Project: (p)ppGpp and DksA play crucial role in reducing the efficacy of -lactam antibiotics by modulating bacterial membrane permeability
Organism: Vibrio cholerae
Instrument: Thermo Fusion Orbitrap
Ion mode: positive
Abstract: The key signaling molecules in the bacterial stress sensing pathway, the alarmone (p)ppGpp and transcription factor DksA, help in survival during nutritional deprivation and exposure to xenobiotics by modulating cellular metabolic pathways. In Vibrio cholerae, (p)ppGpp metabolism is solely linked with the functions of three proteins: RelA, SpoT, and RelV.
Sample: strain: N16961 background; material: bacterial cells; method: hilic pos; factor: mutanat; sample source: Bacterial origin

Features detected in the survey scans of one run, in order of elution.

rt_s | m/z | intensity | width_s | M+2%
659 | 386.6940 | 7.4e3 | 181 | -
659 | 195.1223 | 6.9e3 | 19 | -
659 | 200.1839 | 5.6e3 | 97 | -
661 | 658.5419 | 4.7e3 | 49 | -
662 | 350.7642 | 8.1e3 | 56 | -
662 | 268.1041 | 7.2e3 | 56 | -
664 | 398.6731 | 8.5e3 | 186 | -
666 | 242.2843 | 6.4e3 | 34 | -
666 | 434.7466 | 5.8e3 | 147 | -
668 | 372.7462 | 8.5e3 | 237 | -
668 | 469.2771 | 5.0e3 | 141 | -
670 | 584.6093 | 5.6e3 | 161 | -
670 | 246.7896 | 5.5e3 | 136 | -
670 | 536.6035 | 5.0e3 | 25 | -
671 | 446.6788 | 5.0e3 | 23 | -
673 | 269.2476 | 4.8e3 | 32 | -
675 | 289.1412 | 5.7e3 | 49 | -
675 | 684.5655 | 5.0e3 | 71 | -
675 | 152.1282 | 4.5e3 | 56 | -
677 | 243.2319 | 4.9e3 | 113 | -
678 | 195.1227 | 7.1e3 | 16 | -
678 | 125.1074 | 5.3e3 | 124 | -
680 | 270.8287 | 6.9e3 | 21 | -
680 | 450.7206 | 5.7e3 | 92 | -
680 | 141.0053 | 4.8e3 | 110 | -
680 | 588.6512 | 4.7e3 | 74 | -
682 | 146.1652 | 8.0e3 | 319 | -
682 | 350.7567 | 5.1e3 | 35 | -
682 | 235.1904 | 4.6e3 | 53 | -
684 | 546.6533 | 6.7e3 | 301 | -
684 | 239.1489 | 5.2e3 | 44 | -
684 | 200.1281 | 4.8e3 | 207 | -
685 | 94.9297 | 4.0e4 | 32 | -
685 | 310.3104 | 4.5e3 | 18 | -
687 | 608.6358 | 5.2e3 | 30 | -
689 | 286.2378 | 6.8e3 | 37 | -
692 | 98.0714 | 5.3e3 | 172 | -
698 | 160.9014 | 5.8e4 | 285 | -
698 | 195.1226 | 9.7e3 | 16 | -
698 | 289.2374 | 7.7e3 | 112 | -
701 | 268.8314 | 8.2e3 | 200 | -
701 | 172.1526 | 6.2e3 | 184 | -
703 | 442.6550 | 4.6e3 | 23 | -
705 | 276.2534 | 7.4e3 | 48 | -
707 | 203.0811 | 1.0e4 | 94 | -
707 | 90.0551 | 7.2e3 | 87 | -
707 | 408.6262 | 4.7e3 | 85 | -
708 | 306.7744 | 1.1e4 | 323 | -
708 | 388.7201 | 7.2e3 | 159 | -
708 | 374.6860 | 5.8e3 | 138 | -
708 | 284.7795 | 5.3e3 | 177 | -
712 | 195.1227 | 8.7e3 | 16 | -
717 | 484.5559 | 5.3e3 | 76 | -
719 | 270.8850 | 6.1e3 | 32 | -
719 | 558.5855 | 4.9e3 | 44 | -
721 | 81.0700 | 4.7e3 | 205 | -
722 | 203.0855 | 1.1e4 | 94 | -
722 | 562.6274 | 5.2e3 | 74 | -
722 | 134.0635 | 5.2e3 | 222 | -
724 | 392.6577 | 6.0e3 | 101 | -
724 | 150.0267 | 5.7e3 | 59 | -
724 | 299.2580 | 5.3e3 | 27 | -
726 | 250.8079 | 1.6e4 | 454 | -
730 | 94.9297 | 4.1e4 | 30 | -
730 | 328.7356 | 5.9e3 | 124 | -
730 | 221.1384 | 5.4e3 | 148 | -
730 | 416.2151 | 4.5e3 | 13 | -
733 | 132.1496 | 1.7e4 | 702 | -
733 | 424.6968 | 6.1e3 | 192 | -
737 | 195.1226 | 8.2e3 | 11 | -
737 | 360.7171 | 6.3e3 | 41 | -
737 | 608.6355 | 4.8e3 | 132 | -
739 | 290.2772 | 6.7e3 | 50 | -
739 | 187.1264 | 6.5e3 | 57 | -
739 | 611.1849 | 5.5e3 | 179 | -
739 | 227.1754 | 4.9e3 | 48 | -
739 | 234.2428 | 4.5e3 | 21 | -
740 | 263.2493 | 9.7e3 | 71 | -
740 | 374.7438 | 5.2e3 | 185 | -
742 | 213.1849 | 5.3e3 | 296 | -
744 | 195.1224 | 6.3e3 | 14 | -
744 | 610.6332 | 5.0e3 | 69 | -
746 | 203.0855 | 1.1e4 | 12 | -
746 | 138.9195 | 5.0e3 | 59 | -
746 | 584.6093 | 4.9e3 | 124 | -
746 | 360.7092 | 4.7e3 | 25 | -
748 | 352.7618 | 5.8e3 | 144 | -
749 | 355.0115 | 4.8e3 | 112 | -
749 | 668.5918 | 4.5e3 | 29 | -
751 | 181.0285 | 4.3e4 | 418 | -
751 | 94.9297 | 3.9e4 | 35 | -
751 | 420.6732 | 4.7e3 | 27 | -
753 | 276.2534 | 6.8e3 | 11 | -
756 | 269.2476 | 5.3e3 | 39 | -
756 | 468.5817 | 5.1e3 | 151 | -
756 | 207.1744 | 4.6e3 | 64 | -
758 | 280.2759 | 5.5e3 | 41 | -
760 | 277.2653 | 2.2e4 | 769 | -
760 | 378.6810 | 4.6e3 | 269 | -
762 | 195.1227 | 8.1e3 | 35 | -
762 | 112.0758 | 4.6e3 | 163 | -
763 | 175.1329 | 9.4e3 | 145 | -
767 | 323.2987 | 6.6e3 | 57 | -
767 | 169.0374 | 5.5e3 | 53 | -
771 | 458.6291 | 6.2e3 | 28 | -
771 | 486.5533 | 5.0e3 | 225 | -
772 | 98.9190 | 4.9e3 | 98 | -
776 | 175.1329 | 8.2e3 | 32 | -
776 | 570.6797 | 4.6e3 | 75 | -
779 | 402.6680 | 6.6e3 | 216 | -
779 | 684.5657 | 4.5e3 | 73 | -
783 | 276.2533 | 6.8e3 | 37 | -
787 | 421.3223 | 6.2e3 | 44 | -
788 | 436.6471 | 4.7e3 | 86 | -
790 | 94.9297 | 3.5e4 | 14 | -
792 | 195.1225 | 6.9e3 | 11 | -
794 | 276.8316 | 6.5e3 | 132 | -
794 | 169.1223 | 5.7e3 | 77 | -
795 | 203.0855 | 1.4e4 | 52 | -
797 | 203.0811 | 2.1e4 | 43 | -
797 | 452.7184 | 4.7e3 | 22 | -
799 | 195.1227 | 7.2e3 | 13 | -
801 | 263.2492 | 9.2e3 | 53 | -
803 | 298.2207 | 4.7e3 | 20 | -
803 | 113.0710 | 4.5e3 | 169 | -
808 | 257.2476 | 8.0e3 | 748 | -
808 | 129.1023 | 4.6e3 | 160 | -
810 | 340.6856 | 4.6e3 | 71 | -
813 | 269.2112 | 8.2e3 | 37 | -
815 | 200.0230 | 5.1e4 | 277 | -
815 | 255.2431 | 6.1e3 | 91 | -
815 | 380.7070 | 4.8e3 | 92 | -
815 | 128.0707 | 4.7e3 | 107 | -
817 | 294.9294 | 2.0e4 | 484 | -
817 | 345.0872 | 4.7e3 | 51 | -
819 | 326.8515 | 5.7e3 | 130 | -
820 | 416.2148 | 4.5e3 | 27 | -
822 | 195.1227 | 8.0e3 | 27 | -
822 | 141.0053 | 4.8e3 | 28 | -
824 | 175.1329 | 8.1e3 | 43 | -
824 | 470.5793 | 5.6e3 | 101 | -
824 | 252.9188 | 5.0e3 | 201 | -
824 | 289.1412 | 4.9e3 | 192 | -
827 | 118.0944 | 6.7e3 | 45 | -
829 | 165.0509 | 2.1e4 | 422 | -
833 | 201.0264 | 4.7e3 | 73 | -
835 | 139.9148 | 6.3e3 | 319 | -
835 | 209.1536 | 4.5e3 | 151 | -
836 | 157.1224 | 1.6e4 | 468 | -
836 | 685.2042 | 4.5e3 | 32 | -
838 | 355.0115 | 5.2e3 | 34 | -
840 | 314.7875 | 9.3e3 | 46 | -
842 | 310.8203 | 5.3e3 | 28 | -
845 | 252.8054 | 6.2e3 | 25 | -
847 | 473.2646 | 5.0e3 | 41 | -
847 | 484.0758 | 4.7e3 | 25 | -
849 | 195.1227 | 8.2e3 | 18 | -
851 | 114.0663 | 5.4e3 | 181 | -
851 | 299.2581 | 4.8e3 | 121 | -
852 | 175.1328 | 8.3e3 | 7 | -
852 | 274.2741 | 5.3e3 | 165 | -
852 | 169.1223 | 5.2e3 | 44 | -
852 | 124.0244 | 5.1e3 | 78 | -
854 | 100.1122 | 9.1e3 | 50 | -
854 | 584.6092 | 5.0e3 | 113 | -
856 | 200.0230 | 4.9e4 | 12 | -
856 | 101.0962 | 6.7e3 | 90 | -
856 | 87.0442 | 4.8e3 | 14 | -
856 | 280.2758 | 4.6e3 | 32 | -
858 | 146.0812 | 7.0e3 | 305 | -
863 | 486.5532 | 4.6e3 | 90 | -
865 | 562.6272 | 5.6e3 | 81 | -
865 | 302.7458 | 4.8e3 | 41 | -
865 | 360.7171 | 4.7e3 | 177 | -
865 | 246.7897 | 4.6e3 | 103 | -
866 | 127.1231 | 4.9e3 | 156 | -
868 | 94.9297 | 3.8e4 | 97 | -
868 | 107.0704 | 1.8e4 | 736 | -
868 | 406.7436 | 4.7e3 | 87 | -
874 | 195.1227 | 8.5e3 | 21 | -
874 | 376.7880 | 5.5e3 | 73 | -
875 | 298.2207 | 4.6e3 | 60 | -
877 | 160.0455 | 4.9e3 | 55 | -
879 | 115.0948 | 4.1e4 | 310 | -
881 | 248.7815 | 4.5e3 | 16 | -
882 | 200.1281 | 4.8e3 | 128 | -
886 | 207.1744 | 6.1e3 | 34 | -
886 | 468.5818 | 5.6e3 | 55 | -
886 | 129.1023 | 4.7e3 | 30 | -
888 | 104.0788 | 4.8e3 | 397 | -
889 | 450.7207 | 4.5e3 | 74 | -
891 | 195.1225 | 8.1e3 | 14 | -
891 | 586.6538 | 4.5e3 | 62 | -
893 | 175.1329 | 8.3e3 | 57 | -
893 | 332.8111 | 5.3e3 | 177 | -
893 | 128.0707 | 4.7e3 | 53 | -
893 | 141.0911 | 4.5e3 | 73 | -
893 | 348.7849 | 4.5e3 | 25 | -
897 | 184.0455 | 1.5e4 | 142 | -
897 | 351.3300 | 5.0e3 | 110 | -
898 | 294.2914 | 5.2e3 | 80 | -
902 | 139.1482 | 1.1e4 | 342 | -
905 | 83.0605 | 4.7e3 | 186 | -
912 | 174.1601 | 2.2e4 | 191 | -
914 | 278.9518 | 1.1e4 | 303 | -
918 | 302.7458 | 4.5e3 | 197 | -
921 | 124.0244 | 5.6e3 | 184 | -
921 | 560.6300 | 4.5e3 | 53 | -
921 | 137.1073 | 4.5e3 | 19 | -
923 | 171.1016 | 4.7e3 | 18 | -
923 | 248.7816 | 4.7e3 | 87 | -
925 | 466.1489 | 4.5e3 | 16 | -
927 | 174.1125 | 5.8e3 | 57 | -
927 | 538.1627 | 5.1e3 | 113 | -
927 | 145.1336 | 4.5e3 | 23 | -
928 | 175.1329 | 9.0e3 | 51 | -
930 | 286.7765 | 5.0e3 | 25 | -
932 | 588.6511 | 4.6e3 | 18 | -
936 | 143.0816 | 5.0e3 | 53 | -
936 | 408.6262 | 4.5e3 | 92 | -
937 | 266.8392 | 5.6e3 | 193 | -
937 | 134.0635 | 5.2e3 | 21 | -
939 | 200.0230 | 5.5e4 | 101 | -
939 | 326.8515 | 4.7e3 | 69 | -
941 | 169.0374 | 6.6e3 | 87 | -
941 | 410.7204 | 4.6e3 | 71 | -
943 | 83.0857 | 5.6e3 | 60 | -
943 | 570.6797 | 4.7e3 | 76 | -
944 | 195.1227 | 7.5e3 | 27 | -
944 | 392.6577 | 5.5e3 | 73 | -
944 | 172.8514 | 5.4e3 | 58 | -
948 | 469.2772 | 6.3e3 | 103 | -
951 | 572.6772 | 5.1e3 | 58 | -
953 | 546.6533 | 5.0e3 | 64 | -
957 | 94.9297 | 4.1e4 | 21 | -
957 | 344.7431 | 5.2e3 | 25 | -
959 | 264.2534 | 1.5e4 | 656 | -
966 | 142.0350 | 1.2e4 | 461 | -
966 | 608.6355 | 4.5e3 | 37 | -
967 | 158.0125 | 4.5e4 | 505 | -
967 | 195.1227 | 9.0e3 | 11 | -
967 | 201.0264 | 5.8e3 | 283 | -
967 | 112.0758 | 5.8e3 | 32 | -
969 | 562.6276 | 4.6e3 | 25 | -
971 | 584.6092 | 4.9e3 | 73 | -
973 | 421.3223 | 6.9e3 | 85 | -
973 | 268.1041 | 6.5e3 | 41 | -
973 | 219.1744 | 6.1e3 | 103 | -
973 | 129.1023 | 4.5e3 | 69 | -
974 | 74.0966 | 3.3e4 | 197 | -
974 | 306.2639 | 5.5e3 | 207 | -
974 | 376.9291 | 4.8e3 | 14 | -
976 | 466.1489 | 5.7e3 | 14 | -
976 | 134.0812 | 4.9e3 | 250 | -
980 | 122.0894 | 7.3e3 | 94 | -
983 | 263.2493 | 1.1e4 | 69 | -
985 | 183.0615 | 9.0e3 | 188 | -
985 | 180.9784 | 6.4e3 | 190 | -
985 | 368.8621 | 6.3e3 | 202 | -
985 | 374.6860 | 4.5e3 | 90 | -
987 | 326.8515 | 5.2e3 | 80 | -
989 | 79.0214 | 2.4e4 | 156 | -
989 | 98.9755 | 1.3e4 | 241 | -
989 | 136.1050 | 1.2e4 | 691 | -
989 | 276.2534 | 6.0e3 | 19 | -
990 | 94.9297 | 3.8e4 | 55 | -
990 | 483.0760 | 1.4e4 | 331 | -
990 | 280.9498 | 5.8e3 | 87 | -
990 | 209.1536 | 5.0e3 | 51 | -
990 | 87.0442 | 5.0e3 | 103 | -
992 | 315.2122 | 4.9e3 | 177 | -
992 | 328.7355 | 4.8e3 | 103 | -
994 | 75.0554 | 6.9e3 | 261 | -
996 | 392.6576 | 4.7e3 | 44 | -
998 | 467.1403 | 4.7e3 | 62 | -
999 | 71.0857 | 1.4e4 | 764 | -
999 | 196.9524 | 1.2e4 | 463 | -
999 | 466.1486 | 5.5e3 | 12 | -
999 | 227.1754 | 4.6e3 | 101 | -
1001 | 160.0455 | 5.0e3 | 37 | -
1003 | 221.1384 | 5.0e3 | 60 | -
1005 | 200.0230 | 6.0e4 | 80 | -
1005 | 434.7466 | 4.9e3 | 34 | -
1006 | 251.2047 | 6.8e3 | 55 | -
1006 | 376.7880 | 4.9e3 | 124 | -
1010 | 96.9278 | 7.9e3 | 115 | -
1010 | 143.0815 | 5.5e3 | 12 | -
1012 | 174.1125 | 5.9e3 | 43 | -
1012 | 410.7203 | 5.0e3 | 92 | -
1012 | 572.6772 | 4.9e3 | 142 | -
1013 | 175.1329 | 8.6e3 | 89 | -
1015 | 270.8850 | 5.0e3 | 34 | -
1017 | 123.0554 | 2.9e4 | 588 | -
1017 | 345.0871 | 6.2e3 | 292 | -
1017 | 229.1435 | 4.5e3 | 37 | -
1019 | 200.1281 | 5.9e3 | 129 | -
1021 | 195.1226 | 6.5e3 | 12 | -
1021 | 392.2878 | 4.9e3 | 303 | -
1022 | 126.0550 | 5.3e3 | 184 | -
1024 | 173.1172 | 4.8e3 | 41 | -
1026 | 263.2494 | 9.0e3 | 39 | -
1026 | 151.1118 | 5.8e3 | 179 | -
1026 | 294.2915 | 4.6e3 | 19 | -
1029 | 144.0656 | 4.6e3 | 57 | -
1033 | 252.9189 | 5.2e3 | 105 | -
1033 | 508.6792 | 4.8e3 | 135 | -
1035 | 181.1223 | 4.7e3 | 85 | -
1035 | 172.8514 | 4.7e3 | 78 | -
1036 | 131.0816 | 1.4e4 | 507 | -
1036 | 394.3470 | 6.1e3 | 241 | -
1036 | 253.2163 | 5.2e3 | 126 | -
1040 | 124.0394 | 3.6e4 | 406 | -
1040 | 139.0503 | 8.1e3 | 135 | -
1040 | 202.0561 | 5.4e3 | 18 | -
1042 | 276.2532 | 6.0e3 | 25 | -
1042 | 450.7206 | 4.9e3 | 58 | -
1044 | 141.1638 | 1.9e4 | 174 | -
1044 | 116.0166 | 9.7e3 | 346 | -
1044 | 466.1485 | 6.9e3 | 21 | -
1044 | 125.0710 | 6.6e3 | 176 | -
1047 | 200.0230 | 5.3e4 | 18 | -
1047 | 199.0390 | 1.1e4 | 447 | -
1047 | 195.1226 | 7.9e3 | 18 | -
1049 | 227.2006 | 7.2e3 | 34 | -
1049 | 259.2129 | 5.7e3 | 53 | -
1049 | 209.1536 | 5.2e3 | 151 | -
1051 | 158.9965 | 1.1e4 | 198 | -
1051 | 546.6535 | 4.6e3 | 21 | -
1052 | 446.1194 | 2.8e4 | 259 | -
1052 | 288.2250 | 1.2e4 | 260 | -
1052 | 448.1169 | 6.3e3 | 64 | -
1054 | 134.0635 | 4.6e3 | 18 | -
1054 | 270.8849 | 4.5e3 | 11 | -
1056 | 85.1013 | 2.2e4 | 179 | -
1056 | 213.1849 | 7.7e3 | 213 | -
1058 | 136.0216 | 2.4e4 | 374 | -
1058 | 195.1226 | 8.0e3 | 21 | -
1058 | 390.6600 | 5.1e3 | 23 | -
1060 | 185.1172 | 4.8e3 | 112 | -
1061 | 297.1688 | 9.6e3 | 78 | -
1061 | 320.2796 | 5.3e3 | 34 | -
1061 | 298.2208 | 4.9e3 | 129 | -
1061 | 227.1754 | 4.7e3 | 30 | -
1063 | 199.1693 | 5.2e4 | 338 | -
1063 | 217.2162 | 6.6e3 | 119 | -
1063 | 611.1847 | 5.1e3 | 30 | -
1067 | 114.0663 | 5.1e3 | 229 | -
1067 | 172.1526 | 4.7e3 | 152 | -
1068 | 200.1726 | 7.8e3 | 275 | -
1068 | 331.2844 | 4.9e3 | 53 | -
1068 | 145.0972 | 4.5e3 | 16 | -
1072 | 362.7144 | 5.0e3 | 25 | -
1074 | 420.3191 | 3.2e4 | 666 | -
1074 | 123.0846 | 4.8e3 | 96 | -
1075 | 156.0768 | 1.1e4 | 177 | -
1075 | 562.6275 | 4.5e3 | 74 | -
1077 | 160.9014 | 4.7e4 | 296 | -
1077 | 234.1336 | 7.1e3 | 131 | -
1077 | 111.0805 | 6.1e3 | 106 | -
1077 | 360.7171 | 4.8e3 | 11 | -
1077 | 174.1125 | 4.7e3 | 76 | -
1079 | 99.0806 | 8.4e3 | 202 | -
1081 | 207.1744 | 6.8e3 | 223 | -
1081 | 309.2466 | 6.0e3 | 46 | -
1081 | 116.9860 | 5.8e3 | 143 | -
1083 | 195.1228 | 9.7e3 | 23 | -
1083 | 127.0754 | 5.1e3 | 138 | -
1083 | 236.1129 | 5.1e3 | 73 | -
1084 | 271.2268 | 1.3e4 | 112 | -
1084 | 143.1067 | 1.0e4 | 204 | -
1086 | 287.2217 | 5.8e4 | 354 | -
1086 | 79.0214 | 2.8e4 | 161 | -
1086 | 447.1166 | 2.1e4 | 257 | -
1086 | 470.5793 | 5.1e3 | 156 | -
1088 | 305.2516 | 1.6e4 | 193 | -
1088 | 429.0890 | 8.1e3 | 174 | -
1088 | 155.1067 | 5.6e3 | 99 | -
1088 | 185.1173 | 4.9e3 | 87 | -
1090 | 255.2319 | 1.1e4 | 222 | -
1090 | 169.1223 | 6.8e3 | 106 | -
1090 | 283.2632 | 5.8e3 | 253 | -
1091 | 177.0071 | 1.3e4 | 237 | -
1091 | 75.0918 | 5.6e3 | 103 | -
1091 | 102.0551 | 5.4e3 | 101 | -
1093 | 292.7927 | 4.5e3 | 18 | -
1095 | 466.1398 | 2.2e4 | 197 | -
1095 | 218.0336 | 1.3e4 | 259 | -
1095 | 197.1536 | 6.7e3 | 145 | -
1097 | 122.0813 | 6.5e4 | 509 | -
1097 | 139.0754 | 9.8e3 | 239 | -
1098 | 137.1326 | 2.3e4 | 284 | -
1100 | 262.9779 | 5.0e3 | 73 | -
1102 | 184.0455 | 1.9e4 | 239 | -
1104 | 465.1424 | 5.6e4 | 280 | -
1104 | 152.1282 | 8.6e3 | 221 | -
1104 | 89.0598 | 8.5e3 | 303 | -
1104 | 253.2162 | 5.0e3 | 67 | -
1106 | 195.1227 | 8.2e3 | 23 | -
1106 | 226.1591 | 6.0e3 | 60 | -
1107 | 138.9195 | 5.5e3 | 202 | -
